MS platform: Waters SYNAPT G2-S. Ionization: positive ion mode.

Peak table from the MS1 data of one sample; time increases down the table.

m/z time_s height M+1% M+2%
353.084 79 1.4e3 - -
137.060 79 1.2e3 - -
229.032 79 1.1e3 - -
185.043 79 1.0e3 - -
193.930 79 4.3e2 - -
177.958 79 3.9e2 - -
261.099 83 2.1e3 - -
237.018 83 1.7e3 - -
143.002 83 7.7e2 - -
212.057 83 4.8e2 - -
206.043 87 1.5e3 - -
140.082 87 1.4e3 - -
250.959 87 1.1e3 - -
190.933 87 5.6e2 - -
172.976 87 2.8e2 - -
119.017 91 1.7e3 - -
359.037 91 1.4e3 - -
137.988 91 1.0e3 - -
182.996 91 9.0e2 - -
413.264 91 5.5e2 - -
125.987 91 4.5e2 - -
195.912 94 9.9e2 - -
129.014 94 7.0e2 - -
126.972 94 4.7e2 - -
161.072 99 2.0e3 - -
180.981 99 1.9e3 - -
194.104 99 1.8e3 - -
113.964 99 1.4e3 - -
141.959 99 8.0e2 - -
342.118 99 8.0e2 - -
191.082 102 2.2e3 - -
144.066 102 1.2e3 - -
137.071 107 2.1e3 - -
131.051 107 2.0e3 - -
401.104 107 1.4e3 - -
162.022 111 2.2e3 - -
241.119 111 2.1e3 - -
226.069 111 1.9e3 - -
193.097 111 1.8e3 - -
168.102 111 1.7e3 - -
356.133 111 1.6e3 - -
426.142 111 1.6e3 - -
293.113 111 1.6e3 - -
162.092 111 1.4e3 - -
238.144 111 1.0e3 - -
109.077 116 2.2e3 - -
299.110 116 2.1e3 - -
413.106 116 2.0e3 - -
212.128 116 1.8e3 - -
210.076 116 1.7e3 - -
241.069 116 1.7e3 - -
268.118 116 1.7e3 - -
394.112 116 1.3e3 - -
145.064 119 2.2e3 - -
179.082 119 2.2e3 - -
229.068 119 2.1e3 - -
183.065 119 2.0e3 - -
207.113 119 1.8e3 - -
209.044 119 1.7e3 - -
159.079 119 1.7e3 - -
244.062 119 1.7e3 - -
264.123 119 1.6e3 - -
294.134 119 1.6e3 - -
278.102 119 1.6e3 - -
267.084 119 1.5e3 - -
438.138 119 1.0e3 - -
327.140 123 2.1e3 - -
185.080 123 2.0e3 - -
351.107 123 2.0e3 - -
439.121 123 1.9e3 - -
260.093 123 1.8e3 - -
121.065 123 1.8e3 - -
306.135 123 1.8e3 - -
366.118 123 1.7e3 - -
301.121 123 1.7e3 - -
242.139 123 1.7e3 - -
411.127 123 1.6e3 - -
199.095 123 1.5e3 - -
290.139 123 1.3e3 - -
250.071 123 1.3e3 - -
242.082 123 1.0e3 - -
177.092 123 1.0e3 - -
211.095 128 2.1e3 - -
135.081 128 2.0e3 - -
109.065 128 2.0e3 - -
149.096 128 1.7e3 - -
145.102 128 1.6e3 - -
167.107 128 1.4e3 - -
161.060 128 1.4e3 - -
286.109 128 1.2e3 - -
327.200 131 2.1e3 - -
167.035 131 2.0e3 - -
396.127 131 1.5e3 - -
233.117 131 1.2e3 - -
193.122 131 1.1e3 - -
128.063 131 1.1e3 - -
421.111 136 2.0e3 - -
419.094 140 1.3e3 - -
249.075 144 2.1e3 - -
179.106 144 1.7e3 - -
371.131 144 1.4e3 - -
323.111 144 1.4e3 - -
449.106 144 1.3e3 - -
229.086 144 7.7e2 - -
189.128 144 5.7e2 - -
207.138 144 5.7e2 - -
284.149 148 1.8e3 - -
189.054 148 1.3e3 - -
133.102 148 1.3e3 - -
335.149 148 1.3e3 - -
351.143 148 1.2e3 - -
309.131 152 2.0e3 - -
357.117 152 1.7e3 - -
253.106 152 1.6e3 - -
475.121 152 1.4e3 - -
273.075 152 1.4e3 - -
291.121 152 1.2e3 - -
447.126 152 9.8e2 - -
259.097 156 2.1e3 - -
306.097 156 1.7e3 - -
317.100 156 1.5e3 - -
277.106 156 1.4e3 - -
237.111 156 1.3e3 - -
200.070 156 1.2e3 - -
277.142 156 1.1e3 - -
205.050 160 1.2e3 - -
193.051 160 1.1e3 - -
453.172 160 1.1e3 - -
195.101 160 9.2e2 - -
103.055 165 1.8e3 - -
373.146 165 1.7e3 - -
175.075 165 1.4e3 - -
121.102 165 8.0e2 - -
255.120 168 1.8e3 - -
388.232 168 1.7e3 - -
346.131 168 1.3e3 - -
403.099 168 1.1e3 - -
107.086 168 1.0e3 - -
157.101 168 5.5e2 - -
297.131 173 2.0e3 - -
229.120 173 2.0e3 - -
295.152 173 1.4e3 - -
405.112 173 1.0e3 - -
445.169 173 9.4e2 - -
480.186 173 8.1e2 - -
273.113 173 5.4e2 - -
187.126 173 5.1e2 - -
319.120 173 5.1e2 - -
370.129 176 2.0e3 - -
234.077 176 1.3e3 - -
303.083 176 1.1e3 - -
301.074 176 9.6e2 - -
417.116 176 6.9e2 - -
283.151 176 5.3e2 - -
337.163 180 1.2e3 - -
235.133 180 1.0e3 - -
405.116 180 9.7e2 - -
217.122 180 9.3e2 - -
351.105 180 9.0e2 - -
195.088 180 7.9e2 - -
223.907 180 4.3e2 - -
469.168 185 1.6e3 - -
297.167 185 5.7e2 - -
313.114 188 1.3e3 - -
408.129 188 7.2e2 - -
286.110 188 5.7e2 - -
463.157 193 2.2e3 - -
293.136 193 2.1e3 - -
247.132 193 1.6e3 - -
175.112 193 9.6e2 - -
147.044 193 7.2e2 - -
327.105 197 1.7e3 - -
132.081 197 1.1e3 - -
173.133 197 9.3e2 - -
293.100 197 7.6e2 - -
303.077 197 7.2e2 - -
116.071 197 6.1e2 - -
124.956 197 4.2e2 - -
229.141 201 2.2e3 - -
225.124 201 1.9e3 - -
473.199 201 1.7e3 - -
151.039 201 1.6e3 - -
243.121 201 1.3e3 - -
207.111 201 5.9e2 - -
287.146 205 1.9e3 - -
263.128 205 1.5e3 - -
269.136 208 2.0e3 - -
407.095 208 1.7e3 - -
237.044 208 1.6e3 - -
305.186 208 1.1e3 - -
369.115 208 7.9e2 - -
261.127 208 4.0e2 - -
139.075 208 3.4e2 - -
231.061 213 1.0e3 - -
271.095 213 4.3e2 - -
411.124 213 2.7e2 - -
236.168 213 2.5e2 - -
365.120 216 1.9e3 - -
215.069 216 1.7e3 - -
394.197 216 1.5e3 - -
